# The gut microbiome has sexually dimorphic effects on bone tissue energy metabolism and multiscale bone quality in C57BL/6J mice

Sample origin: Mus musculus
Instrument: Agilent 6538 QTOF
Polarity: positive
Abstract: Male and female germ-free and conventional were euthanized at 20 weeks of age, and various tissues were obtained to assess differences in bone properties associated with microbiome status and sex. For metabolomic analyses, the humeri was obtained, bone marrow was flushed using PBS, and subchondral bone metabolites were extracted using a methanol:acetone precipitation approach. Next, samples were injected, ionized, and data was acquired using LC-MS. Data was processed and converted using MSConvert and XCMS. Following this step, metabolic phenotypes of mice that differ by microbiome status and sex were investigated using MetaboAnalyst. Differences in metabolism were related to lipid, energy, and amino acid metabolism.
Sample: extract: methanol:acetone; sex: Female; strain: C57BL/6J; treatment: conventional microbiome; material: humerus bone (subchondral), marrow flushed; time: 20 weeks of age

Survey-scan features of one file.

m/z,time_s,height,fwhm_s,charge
111.940,1102,1.9e3,20,-
125.960,1102,1.2e3,15,-
156.957,1102,1.1e3,26,-
270.912,1103,2.0e3,132,-
224.909,1103,1.4e3,23,-
149.935,1105,1.3e3,12,-
110.970,1106,1.3e3,10,-
114.088,1106,1.1e3,10,-
138.101,1107,2.2e3,7,-
198.909,1107,2.2e3,67,-
257.242,1109,5.0e3,286,-
166.936,1109,3.7e3,222,-
126.997,1109,1.6e3,26,-
236.851,1109,1.6e3,23,-
248.893,1109,1.5e3,15,-
146.077,1109,1.3e3,19,-
150.912,1110,1.8e3,14,-
130.155,1110,1.6e3,19,-
239.234,1110,9.8e2,15,-
110.005,1112,3.7e3,210,-
138.097,1113,2.4e3,7,-
162.912,1113,1.1e3,20,-
158.976,1114,3.1e3,29,-
204.889,1114,1.7e3,15,-
193.923,1116,3.7e3,40,-
120.952,1116,1.8e3,10,-
217.103,1117,4.0e3,15,-
100.939,1117,3.5e3,8,-
143.995,1117,2.3e3,113,-
111.940,1117,2.0e3,11,-
294.896,1118,1.6e3,37,-
153.000,1118,1.2e3,12,-
246.906,1120,1.0e3,12,-
138.101,1121,2.2e3,5,-
138.961,1121,1.8e3,45,-
114.914,1121,1.4e3,5,-
1521.952,1121,1.2e3,44,-
138.994,1122,3.1e3,124,-
134.988,1122,1.8e3,16,-
102.951,1124,2.4e3,27,-
220.927,1124,2.2e3,5,-
111.943,1124,1.9e3,10,-
149.042,1124,1.5e3,22,-
112.987,1125,1.4e3,14,-
111.011,1125,1.4e3,12,-
218.910,1125,1.1e3,12,-
138.097,1127,2.0e3,16,-
114.088,1127,1.4e3,20,-
162.916,1127,1.3e3,15,-
120.903,1128,1.2e3,14,-
1543.936,1128,1.1e3,12,-
205.905,1128,1.0e3,11,-
172.861,1129,1.6e3,26,-
116.992,1131,2.8e3,101,-
1259.932,1131,1.8e3,311,-
106.062,1131,1.5e3,79,-
132.936,1131,1.4e3,45,-
276.904,1131,1.0e3,8,-
109.987,1132,2.6e3,221,-
193.972,1132,1.9e3,46,-
174.143,1133,3.1e3,148,-
128.948,1135,3.6e3,57,-
148.906,1135,2.0e3,157,-
208.906,1135,1.8e3,8,-
243.936,1135,1.7e3,12,-
116.973,1136,4.7e3,176,-
130.982,1136,2.5e3,71,-
142.958,1136,1.9e3,16,-
158.959,1136,1.8e3,10,-
285.271,1137,2.3e3,54,-
134.887,1139,4.8e3,42,-
217.097,1139,4.0e3,29,-
137.962,1139,3.9e3,27,-
126.961,1139,1.8e3,8,-
133.924,1140,3.6e3,176,-
107.006,1140,3.0e3,33,-
120.949,1140,1.7e3,12,-
126.997,1140,1.6e3,40,-
114.914,1142,1.8e3,15,-
245.095,1142,1.8e3,33,-
105.940,1142,1.7e3,16,-
136.057,1143,3.9e3,174,-
191.938,1143,2.1e3,63,-
150.912,1144,2.3e3,41,-
285.276,1144,2.1e3,19,-
123.027,1144,1.7e3,25,-
204.884,1144,1.6e3,34,-
201.883,1146,2.5e3,68,-
110.056,1146,1.7e3,18,-
276.886,1146,1.4e3,5,-
108.957,1147,4.7e3,185,-
111.940,1147,2.0e3,10,-
143.995,1147,1.9e3,14,-
126.062,1147,1.5e3,20,-
381.291,1147,1.5e3,29,-
120.903,1147,1.4e3,19,-
193.928,1148,5.0e3,50,-
246.857,1148,2.7e3,83,-
133.008,1148,1.5e3,8,-
175.915,1150,4.5e3,191,-
114.985,1150,1.7e3,22,-
166.954,1150,1.5e3,12,-
294.896,1150,1.4e3,11,-
240.953,1151,2.4e3,155,-
126.965,1151,2.3e3,20,-
147.087,1151,1.9e3,31,-
208.906,1151,1.7e3,16,-
183.971,1151,1.4e3,10,-
1559.910,1151,1.4e3,259,-
111.943,1152,1.8e3,10,-
138.961,1152,1.5e3,22,-
152.901,1154,5.4e3,95,-
124.963,1154,5.4e3,236,-
115.975,1154,3.4e3,229,-
158.972,1155,3.2e3,38,-
113.935,1155,1.8e3,16,-
266.954,1155,1.6e3,54,-
121.968,1155,1.3e3,12,-
267.113,1155,1.1e3,12,-
161.977,1157,2.5e3,83,-
195.909,1157,2.4e3,64,-
1521.953,1157,1.4e3,140,-
124.012,1158,3.0e3,147,-
145.925,1158,1.1e3,12,-
193.923,1159,4.2e3,14,-
168.951,1159,2.9e3,229,-
112.987,1159,1.6e3,40,-
123.054,1161,2.3e3,95,-
285.271,1162,2.4e3,23,-
120.949,1162,1.9e3,57,-
248.893,1162,1.3e3,14,-
105.940,1163,1.7e3,14,-
100.074,1163,1.4e3,18,-
156.957,1163,1.4e3,34,-
230.884,1165,5.2e3,187,-
132.099,1165,1.6e3,18,-
132.899,1166,3.5e3,198,-
177.950,1166,1.4e3,19,-
1521.953,1166,1.4e3,140,-
166.954,1166,1.3e3,12,-
220.875,1167,1.7e3,10,-
231.900,1167,1.5e3,14,-
158.976,1169,3.3e3,15,-
158.946,1169,2.7e3,22,-
198.909,1169,1.7e3,30,-
150.929,1170,2.2e3,49,-
110.956,1170,2.1e3,12,-
192.937,1171,5.3e3,263,-
114.985,1171,1.7e3,18,-
110.970,1171,1.6e3,34,-
174.874,1171,1.4e3,33,-
130.982,1173,3.0e3,30,-
215.119,1173,1.2e3,10,-
305.239,1173,1.2e3,12,-
142.974,1174,3.2e3,57,-
204.884,1174,1.5e3,16,-
132.936,1174,1.3e3,14,-
205.905,1177,1.3e3,7,-
1543.937,1177,1.1e3,15,-
136.110,1178,2.6e3,19,-
138.101,1178,2.0e3,19,-
193.972,1180,2.0e3,91,-
111.965,1180,1.6e3,67,-
111.943,1181,2.3e3,29,-
270.912,1181,1.8e3,56,-
110.056,1181,1.6e3,42,-
220.875,1182,1.7e3,11,-
123.027,1182,1.2e3,27,-
193.923,1184,5.6e3,16,-
110.956,1184,2.3e3,14,-
176.986,1184,2.0e3,154,-
236.851,1184,1.6e3,64,-
231.905,1185,1.8e3,38,-
166.954,1185,1.3e3,12,-
301.134,1188,2.0e3,144,-
142.958,1188,1.9e3,10,-
220.932,1188,1.9e3,20,-
198.905,1188,1.5e3,15,-
140.919,1188,1.4e3,8,-
139.959,1188,1.2e3,8,-
164.992,1189,3.0e3,90,-
174.874,1189,1.5e3,14,-
130.155,1189,1.2e3,15,-
111.940,1191,1.9e3,18,-
305.239,1191,1.3e3,10,-
162.912,1191,1.0e3,5,-
102.937,1192,3.7e3,165,-
114.985,1192,1.2e3,11,-
277.210,1192,9.6e2,10,-
100.939,1193,4.2e3,10,-
130.922,1193,3.5e3,120,-
243.936,1193,1.5e3,30,-
116.947,1193,1.3e3,18,-
117.931,1195,3.5e3,99,-
126.965,1195,2.0e3,5,-
102.127,1195,1.4e3,16,-
425.210,1195,1.3e3,16,-
295.188,1195,1.2e3,8,-
134.988,1196,1.8e3,59,-
126.997,1196,1.7e3,30,-
